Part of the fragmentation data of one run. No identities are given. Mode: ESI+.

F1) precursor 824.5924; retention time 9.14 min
311.294 999
312.297 257
313.301 48

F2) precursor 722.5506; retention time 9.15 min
115.113 405
117.091 312
159.140 63
173.154 999
174.156 76
175.133 80
227.199 459
228.203 101
231.197 248
233.174 105
255.158 81
283.262 617
284.266 153
289.237 86
311.217 123
313.197 64
331.205 72
347.276 72
369.257 103
371.241 126
427.301 97
429.283 188
445.315 121
485.348 62
487.325 84
543.382 62
719.515 123
720.504 71

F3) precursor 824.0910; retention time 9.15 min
133.087 31
311.294 999
312.298 253
313.300 39

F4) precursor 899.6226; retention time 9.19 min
87.043 468
117.093 257
157.124 451
175.132 208
200.117 166
203.129 465
233.178 317
261.169 280
283.263 999
284.266 277
287.189 191
301.173 151
311.294 657
312.298 277
341.191 154
349.264 208
377.216 183
389.309 157
417.245 197
429.270 157
475.327 208
516.409 205
615.378 148
621.437 146
896.664 257
897.617 254
897.675 197
899.624 717

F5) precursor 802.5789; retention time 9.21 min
311.294 999
312.297 290

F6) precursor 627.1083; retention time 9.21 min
117.093 344
123.042 417
173.152 509
187.145 357
211.094 496
233.171 470
313.197 642
315.157 390
317.172 999
343.187 476
345.205 357
359.223 318
373.242 476
389.247 840
400.260 470
409.264 443
409.770 708
447.293 880
487.313 318
496.319 390
505.336 648
563.377 681
583.400 344
621.416 721
625.446 860

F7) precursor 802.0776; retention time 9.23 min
311.294 999
312.297 210

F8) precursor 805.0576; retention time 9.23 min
283.261 34
311.294 999
312.296 288
377.213 31
421.239 37
801.551 39
802.577 47
803.084 32
805.057 331

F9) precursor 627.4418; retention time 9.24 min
117.091 369
119.086 250
173.152 304
175.133 461
211.092 299
215.143 250
233.074 250
233.174 266
313.197 380
315.156 640
316.164 255
317.170 494
317.871 288
345.204 624
373.231 331
374.238 271
380.244 413
389.247 516
409.265 337
447.289 521
496.332 271
503.309 261
505.330 288
545.367 369
563.370 282
621.421 516
622.412 342
625.470 999

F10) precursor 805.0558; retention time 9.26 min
311.293 999
312.296 285
313.300 43
377.213 53
802.077 33
802.574 48
805.055 417

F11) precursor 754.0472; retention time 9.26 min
115.077 122
115.112 376
117.089 403
139.073 115
173.153 999
175.129 154
227.201 263
231.194 531
233.174 161
255.156 126
289.237 133
309.231 105
311.212 121
311.294 268
347.280 110
369.257 110
371.237 185
387.267 161
411.357 122
429.281 206
485.352 122
487.320 140
561.392 108
751.601 374

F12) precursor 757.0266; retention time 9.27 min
115.111 32
117.091 34
173.153 91
214.156 14
228.204 14
231.193 43
232.199 14
233.172 29
283.264 16
289.236 21
311.216 14
311.292 60
312.226 14
312.294 13
370.258 15
371.238 29
427.300 19
429.281 20
445.309 17
447.321 16
486.341 14
487.320 15
488.328 22
502.289 17
675.468 14
753.602 15
754.616 22
757.025 999

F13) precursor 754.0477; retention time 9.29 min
115.111 294
117.091 207
173.153 999
174.156 69
175.133 71
214.153 90
227.198 99
231.194 250
233.173 213
255.152 65
272.196 65
289.236 155
311.218 102
311.291 105
313.196 54
347.281 59
369.260 120
371.241 87
387.272 104
429.281 134
445.310 87
469.296 61
487.320 67
737.499 51
751.600 217

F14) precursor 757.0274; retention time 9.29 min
115.112 34
117.091 17
173.153 91
174.155 15
175.132 12
185.132 28
231.194 36
233.174 15
243.174 15
289.232 19
311.290 44
312.296 12
313.198 16
369.261 18
371.241 27
387.267 19
429.280 25
431.279 18
445.312 18
487.320 19
505.340 12
543.385 20
621.413 14
622.431 12
737.496 13
753.604 12
754.565 18
757.026 999

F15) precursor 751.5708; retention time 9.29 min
101.071 82
101.096 69
115.077 88
115.112 341
117.091 219
173.153 999
174.157 76
175.134 98
185.136 76
191.130 57
214.152 70
227.199 93
231.193 236
233.175 193
311.216 87
311.291 88
369.257 154
371.238 105
387.270 70
427.300 58
429.281 132
485.342 98
487.323 92
503.357 55
601.419 117
711.373 63
748.544 95
749.548 158

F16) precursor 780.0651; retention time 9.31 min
133.086 32
311.294 999
312.298 214
377.214 37

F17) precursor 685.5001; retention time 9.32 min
117.092 46
163.148 35
167.113 50
175.111 46
203.138 41
249.111 49
311.293 65
312.296 43
317.170 60
355.074 62
371.233 46
377.231 51
386.234 39
399.216 83
401.229 999
402.236 162
403.243 68
408.273 37
429.267 47
431.275 57
432.269 40
648.773 38
679.457 55
681.557 46
682.567 94
683.482 138
683.547 49
685.500 409

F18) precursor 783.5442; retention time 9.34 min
311.293 999
312.297 325
313.300 51
377.215 42
421.240 32
783.546 331

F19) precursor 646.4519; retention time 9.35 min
117.092 531
157.122 406
186.118 375
233.074 702
297.279 476
313.199 437
329.201 390
361.232 804
363.210 773
364.243 562
371.238 429
380.245 554
388.212 453
389.248 406
438.278 601
445.278 429
447.291 640
448.298 367
505.332 851
525.349 390
563.375 624
621.417 812
641.927 375
643.455 648
643.945 351
644.452 999
644.506 851
644.608 359

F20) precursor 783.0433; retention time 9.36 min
311.293 999
312.297 291
313.299 62
377.215 47
783.043 539

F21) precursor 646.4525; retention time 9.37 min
117.091 710
151.115 273
233.173 289
295.893 213
331.207 243
347.214 232
351.224 273
361.233 999
362.238 467
363.208 292
363.246 228
389.251 517
410.274 243
438.273 270
447.291 908
467.308 517
468.346 220
505.329 270
525.349 292
525.851 224
554.858 239
561.356 258
583.391 235
603.402 213
621.417 391
622.426 198
643.468 448
644.455 437

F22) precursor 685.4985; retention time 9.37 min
105.072 30
267.154 32
311.292 47
377.232 34
399.217 72
401.228 999
402.231 162
403.242 68
431.274 57
467.309 31
682.561 60
683.474 41
683.549 57
685.499 494

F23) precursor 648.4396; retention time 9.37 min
99.079 101
117.092 158
211.093 100
233.173 179
313.200 271
331.204 88
335.184 100
351.223 123
361.231 219
362.236 140
363.216 129
389.250 194
438.283 186
447.289 175
448.292 123
467.302 140
496.328 103
505.333 219
525.860 90
563.371 158
564.382 111
621.416 208
622.427 131
645.504 241
646.482 188
648.441 999

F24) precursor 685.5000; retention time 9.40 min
115.075 44
151.110 33
157.124 70
193.140 49
233.175 43
311.291 66
312.301 40
317.171 34
347.215 44
359.221 37
375.212 49
399.210 58
401.229 999
402.234 246
403.235 106
411.351 36
429.260 41
431.273 66
432.274 45
438.788 40
505.337 64
543.356 33
619.462 42
682.524 41
682.566 102
683.483 142
683.561 61
685.499 425

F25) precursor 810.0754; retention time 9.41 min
117.090 52
121.101 61
233.175 63
283.262 877
284.266 206
285.274 106
309.274 61
311.294 999
312.246 56
312.299 277
327.284 42
333.189 92
341.193 46
375.211 43
384.217 43
447.280 45
501.281 46
505.342 57
531.423 45
552.362 44
555.354 52
670.437 63
727.400 47
782.541 64
783.041 67
787.055 49
805.573 57
810.074 81

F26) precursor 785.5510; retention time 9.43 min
173.154 53
283.262 157
284.266 52
311.294 286
312.298 98
782.542 891
783.044 999
783.206 31
783.547 645
784.047 253
785.548 527

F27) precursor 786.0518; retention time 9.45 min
115.114 27
133.086 39
173.154 117
214.156 23
231.194 58
283.263 367
284.264 88
311.294 397
312.298 116
429.283 28
501.283 23
659.466 24
782.544 370
783.045 751
783.201 28
783.546 444
784.047 138
784.548 64
786.051 999

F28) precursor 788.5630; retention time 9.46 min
283.263 431
284.267 102
309.279 34
311.294 600
312.298 148
313.298 34
333.190 30
785.548 999
785.925 32
786.048 981
786.551 641
787.053 238
788.561 70

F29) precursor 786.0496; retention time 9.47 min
115.111 42
117.091 55
133.084 24
173.153 91
185.131 21
214.153 22
231.194 56
249.207 20
255.231 56
283.263 334
284.265 70
285.269 22
311.218 29
311.293 278
312.297 77
347.280 25
387.263 21
429.281 30
445.318 18
485.344 21
501.285 19
561.391 19
782.542 246
783.044 420
783.547 262
784.046 89
784.528 86
786.049 999

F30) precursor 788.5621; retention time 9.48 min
283.262 340
284.264 71
311.293 288
312.297 56
785.025 35
785.547 943
786.049 999
786.551 651
787.051 248
788.565 74

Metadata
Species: Homo sapiens
Acquired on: maXis
Study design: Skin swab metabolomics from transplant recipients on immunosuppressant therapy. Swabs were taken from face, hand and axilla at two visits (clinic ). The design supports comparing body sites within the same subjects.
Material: hand skin swab
Time: lab visit
Method: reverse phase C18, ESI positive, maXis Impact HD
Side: Left
Clinical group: transplant recipients, chronic illness
Treatment: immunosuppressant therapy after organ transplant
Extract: methanol 100%
Project: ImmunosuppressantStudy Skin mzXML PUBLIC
